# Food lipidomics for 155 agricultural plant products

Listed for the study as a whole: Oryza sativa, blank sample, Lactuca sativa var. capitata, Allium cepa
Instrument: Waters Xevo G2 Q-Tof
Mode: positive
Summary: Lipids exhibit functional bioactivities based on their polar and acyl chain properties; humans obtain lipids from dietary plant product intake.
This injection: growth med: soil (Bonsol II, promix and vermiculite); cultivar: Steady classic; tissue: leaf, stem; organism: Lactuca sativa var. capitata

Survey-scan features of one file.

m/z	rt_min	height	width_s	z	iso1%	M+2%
1004.8513	8.86	6.3e2	4	-	-	-
831.7719	8.86	4.8e2	4	-	-	-
1020.8751	8.86	3.8e2	2	1	59	-
894.5424	8.87	5.4e2	9	-	-	-
149.0295	8.87	4.1e2	2	-	-	-
149.9364	8.87	3.6e2	1	-	-	-
171.1480	8.87	3.2e2	8	-	-	-
545.5068	8.87	1.5e3	5	1	47	-
690.6062	8.87	9.6e2	5	-	-	-
691.6454	8.87	3.9e2	1	-	-	-
796.6985	8.87	3.4e2	3	-	-	-
690.6179	8.88	9.7e2	5	-	-	-
881.6122	8.88	5.9e2	2	1	54	-
917.8280	8.88	5.4e2	6	-	-	-
693.4503	8.88	4.2e2	3	-	-	-
563.5494	8.88	3.7e2	2	-	-	-
545.5003	8.88	1.4e3	2	1	50	-
688.4887	8.88	6.2e2	5	-	-	-
562.5335	8.88	5.6e2	5	-	-	-
832.7853	8.88	4.6e2	3	-	-	-
1063.8931	8.88	3.7e2	2	-	-	-
691.5993	8.88	3.5e2	2	-	-	-
538.4443	8.88	3.0e2	3	-	-	-
872.5911	8.89	8.8e2	5	-	-	-
918.8405	8.89	6.1e2	7	-	-	-
691.4992	8.89	5.7e2	2	-	-	-
705.6485	8.89	4.7e2	2	-	-	-
338.3367	8.89	3.7e2	4	-	-	-
618.6329	8.89	1.0e3	1	-	-	-
712.4842	8.89	7.9e2	2	-	-	-
832.7730	8.89	5.9e2	5	-	-	-
691.6167	8.89	5.0e2	4	-	-	-
1025.9134	8.89	4.8e2	4	-	-	-
207.1586	8.89	4.3e2	3	-	-	-
125.1069	8.89	3.6e2	4	-	-	-
395.3538	8.89	3.2e2	2	-	-	-
617.6276	8.89	9.3e2	4	-	-	-
715.5021	8.89	6.4e2	4	-	-	-
575.5041	8.89	4.4e2	6	1	40	-
784.5577	8.89	4.0e2	3	-	-	-
894.5309	8.90	3.9e2	2	-	-	-
392.2804	8.90	3.8e2	2	-	-	-
839.7757	8.90	3.0e2	2	-	-	-
782.5586	8.90	4.7e2	2	-	-	-
618.6241	8.91	1.1e3	1	-	-	-
147.9324	8.91	9.2e2	11	-	-	-
704.6358	8.91	7.2e2	6	-	-	-
690.5108	8.91	1.5e3	11	-	-	-
903.8114	8.91	1.5e3	2	-	-	-
712.4924	8.91	8.6e2	2	-	-	-
199.1662	8.91	3.7e2	2	-	-	-
830.7147	8.91	3.1e2	3	-	-	-
826.7550	8.91	3.0e2	2	-	-	-
872.5713	8.92	1.1e3	5	-	-	-
758.5784	8.92	7.9e2	3	-	-	-
714.4843	8.92	6.7e2	4	-	-	-
889.5521	8.92	6.0e2	1	-	-	-
673.4815	8.92	4.1e2	3	-	-	-
139.1229	8.92	3.9e2	4	-	-	-
891.0534	8.92	3.0e2	2	-	-	-
904.8298	8.92	9.5e2	4	-	-	-
903.7692	8.92	5.9e2	2	-	-	-
279.2327	8.92	3.9e2	1	-	-	-
891.0283	8.92	3.6e2	3	-	-	-
907.7619	8.92	3.5e2	2	-	-	-
279.1565	8.92	3.1e2	7	-	-	-
636.6552	8.92	1.3e3	2	-	-	-
710.4817	8.92	5.2e2	2	-	-	-
918.8567	8.92	5.1e2	2	-	-	-
894.5494	8.92	4.2e2	2	-	-	-
142.1220	8.92	4.2e2	2	-	-	-
392.2886	8.92	3.7e2	2	-	-	-
829.7153	8.92	3.7e2	2	-	-	-
167.0311	8.93	4.3e2	2	-	-	-
944.8528	8.93	4.0e2	4	-	-	-
919.8384	8.93	3.5e2	6	-	-	-
719.4727	8.93	3.0e2	3	-	-	-
188.9586	8.93	9.7e2	4	-	-	-
149.9303	8.93	8.8e2	13	-	-	-
688.4797	8.93	4.8e2	2	-	-	-
784.5578	8.93	4.4e2	2	-	-	-
129.0996	8.93	3.9e2	4	-	-	-
871.5755	8.94	1.5e3	5	-	-	-
904.8132	8.94	1.1e3	2	-	-	-
758.5632	8.94	9.9e2	2	-	-	-
537.4398	8.94	5.8e2	2	-	-	-
690.6200	8.94	5.6e2	2	-	-	-
712.5056	8.94	5.0e2	4	-	-	-
713.5585	8.94	4.2e2	2	-	-	-
395.3716	8.94	7.0e2	5	-	-	-
648.6739	8.94	5.7e2	1	-	-	-
756.5300	8.94	3.4e2	1	-	-	-
707.6603	8.94	3.0e2	6	-	-	-
409.3857	8.95	1.2e3	2	-	-	-
170.1292	8.95	1.0e3	7	-	-	-
149.0209	8.95	5.9e2	2	-	-	-
945.8364	8.95	3.3e2	2	-	-	-
889.5384	8.95	7.4e2	2	2	160	-
905.8279	8.95	3.9e2	5	-	-	-
782.5190	8.95	3.0e2	3	-	-	-
